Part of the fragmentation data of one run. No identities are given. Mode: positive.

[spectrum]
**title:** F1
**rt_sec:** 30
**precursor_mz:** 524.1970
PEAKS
85.031|125
136.075|634
137.075|124
147.046|284
165.055|427
166.059|141
182.080|999
184.075|367
192.057|130
365.096|165

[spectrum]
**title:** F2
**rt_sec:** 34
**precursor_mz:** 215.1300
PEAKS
92.052|40
133.077|98
153.066|43
157.079|53
158.082|124
172.098|32
173.108|276
174.106|113
198.105|79
215.130|999

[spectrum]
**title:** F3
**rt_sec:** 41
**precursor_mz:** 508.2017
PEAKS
85.030|39
94.077|41
103.056|102
108.053|36
120.081|999
121.084|166
149.061|56
166.087|893
167.088|142
298.984|44

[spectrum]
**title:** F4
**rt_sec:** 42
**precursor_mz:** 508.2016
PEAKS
70.102|56
91.036|52
120.081|897
121.087|85
131.052|82
145.049|82
149.061|110
166.087|999
167.092|88
168.100|61

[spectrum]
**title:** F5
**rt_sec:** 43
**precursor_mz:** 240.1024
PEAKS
89.941|89
101.024|91
141.068|106
157.067|108
184.075|124
194.099|106
196.110|144
212.067|91
212.105|110
240.103|999

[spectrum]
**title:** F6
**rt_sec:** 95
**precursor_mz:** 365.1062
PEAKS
157.080|104
169.023|113
213.962|94
227.019|101
294.992|96
309.859|94
309.939|102
314.368|109
321.093|97
365.102|999

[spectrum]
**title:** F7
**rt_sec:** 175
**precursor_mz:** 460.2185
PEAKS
123.117|175
145.049|204
159.032|82
162.080|133
202.109|999
203.058|122
260.113|356
279.108|85
327.785|93
460.222|210

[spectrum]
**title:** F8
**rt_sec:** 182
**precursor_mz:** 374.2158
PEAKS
159.094|43
170.073|33
172.088|351
198.069|84
200.084|78
216.076|118
229.082|32
243.088|999
244.093|40
359.138|75

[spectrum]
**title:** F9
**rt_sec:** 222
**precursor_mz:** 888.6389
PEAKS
120.080|258
183.150|294
191.119|192
211.145|329
219.107|181
231.105|143
240.141|168
286.176|999
287.176|138
337.087|126

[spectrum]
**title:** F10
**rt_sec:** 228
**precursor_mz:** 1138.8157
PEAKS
120.082|186
211.144|245
212.149|162
265.070|180
286.176|999
287.047|123
287.181|282
322.966|133
961.429|126
1138.818|175

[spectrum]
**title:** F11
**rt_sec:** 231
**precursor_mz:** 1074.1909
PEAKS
183.152|324
184.153|107
197.140|93
211.144|270
212.145|82
215.144|104
286.178|999
287.177|265
385.250|117
774.671|73

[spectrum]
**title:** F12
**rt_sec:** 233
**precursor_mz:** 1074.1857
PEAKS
133.061|166
183.149|161
189.124|99
211.145|109
212.152|139
286.176|999
287.177|140
352.162|96
428.734|110
807.562|96

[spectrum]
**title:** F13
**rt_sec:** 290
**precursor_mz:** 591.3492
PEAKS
105.069|58
115.055|27
117.068|55
155.084|28
218.111|35
233.133|258
234.135|64
278.190|999
279.194|265
280.196|32

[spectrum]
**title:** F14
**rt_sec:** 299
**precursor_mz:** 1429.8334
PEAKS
129.109|391
168.064|583
204.089|702
211.143|591
226.119|999
227.123|400
366.142|524
408.256|416
436.260|456
614.293|435

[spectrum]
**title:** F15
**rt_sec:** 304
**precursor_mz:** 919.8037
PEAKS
115.085|572
183.147|999
198.127|661
211.145|554
218.143|624
354.174|628
408.260|689
429.244|600
430.249|567
538.262|563

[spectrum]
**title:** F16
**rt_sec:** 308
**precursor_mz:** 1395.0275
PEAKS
261.123|560
268.166|751
367.234|999
410.238|537
460.218|740
473.236|547
578.299|613
592.298|621
592.809|611
1379.722|769

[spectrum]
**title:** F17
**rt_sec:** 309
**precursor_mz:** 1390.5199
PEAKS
136.075|536
226.120|999
318.145|767
367.237|605
465.210|464
480.307|482
550.299|517
736.371|490
1379.727|722
1380.720|485

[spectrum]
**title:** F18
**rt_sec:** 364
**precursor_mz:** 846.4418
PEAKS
119.086|999
120.088|153
129.055|125
135.081|619
136.082|117
147.066|102
281.140|318
415.210|735
416.219|154
437.192|290

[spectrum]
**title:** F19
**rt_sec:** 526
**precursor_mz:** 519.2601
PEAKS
261.134|61
294.794|66
307.107|83
308.108|114
346.885|64
363.174|224
364.186|123
384.837|92
451.176|62
519.261|999

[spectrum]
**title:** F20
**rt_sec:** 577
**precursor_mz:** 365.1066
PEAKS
133.102|117
158.071|115
158.992|124
168.157|117
172.096|132
183.055|124
184.888|119
226.950|112
230.878|123
365.104|999

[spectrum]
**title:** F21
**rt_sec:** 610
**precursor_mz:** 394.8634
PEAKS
90.976|587
158.964|999
195.099|406
226.955|549
255.117|395
295.220|379
324.264|670
336.147|384
392.714|461
393.057|357

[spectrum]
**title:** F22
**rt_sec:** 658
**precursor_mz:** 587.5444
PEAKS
127.116|87
173.102|103
213.006|83
318.153|85
339.006|85
355.065|80
474.307|143
475.312|89
511.454|87
587.545|999

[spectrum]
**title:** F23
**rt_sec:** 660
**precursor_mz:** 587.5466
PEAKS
95.080|72
261.217|74
353.030|73
417.078|100
418.252|102
474.311|100
531.398|87
539.221|72
582.878|86
587.548|999

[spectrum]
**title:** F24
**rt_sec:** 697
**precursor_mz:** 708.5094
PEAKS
439.204|235
495.267|999
496.266|382
551.326|948
552.330|392
607.387|967
608.392|403
609.393|131
663.452|634
664.456|435

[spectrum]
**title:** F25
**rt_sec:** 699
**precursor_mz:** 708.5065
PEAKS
439.203|269
495.264|687
496.272|147
551.326|999
552.331|280
607.389|839
608.389|237
609.393|156
663.451|480
664.459|194

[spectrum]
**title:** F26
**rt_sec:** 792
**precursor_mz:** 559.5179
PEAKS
90.983|135
148.981|160
158.088|137
186.986|135
221.006|343
221.165|135
254.097|206
356.246|137
356.974|126
559.515|999

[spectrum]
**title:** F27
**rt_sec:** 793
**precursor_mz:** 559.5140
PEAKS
148.979|56
158.966|57
172.126|51
236.138|51
308.188|50
365.100|55
422.242|51
557.422|83
557.457|54
559.514|999

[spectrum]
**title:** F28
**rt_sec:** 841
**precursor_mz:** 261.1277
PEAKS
85.081|104
106.065|86
122.060|84
132.051|86
145.092|101
189.088|96
190.092|82
220.169|118
222.099|86
261.127|999

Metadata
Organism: Homo sapiens
Mass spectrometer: maXis
Study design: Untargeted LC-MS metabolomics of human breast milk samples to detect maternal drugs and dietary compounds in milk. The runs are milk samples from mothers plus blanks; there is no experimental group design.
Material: breast milk
Method: RPLC positive mode, maXis impact HD
Title: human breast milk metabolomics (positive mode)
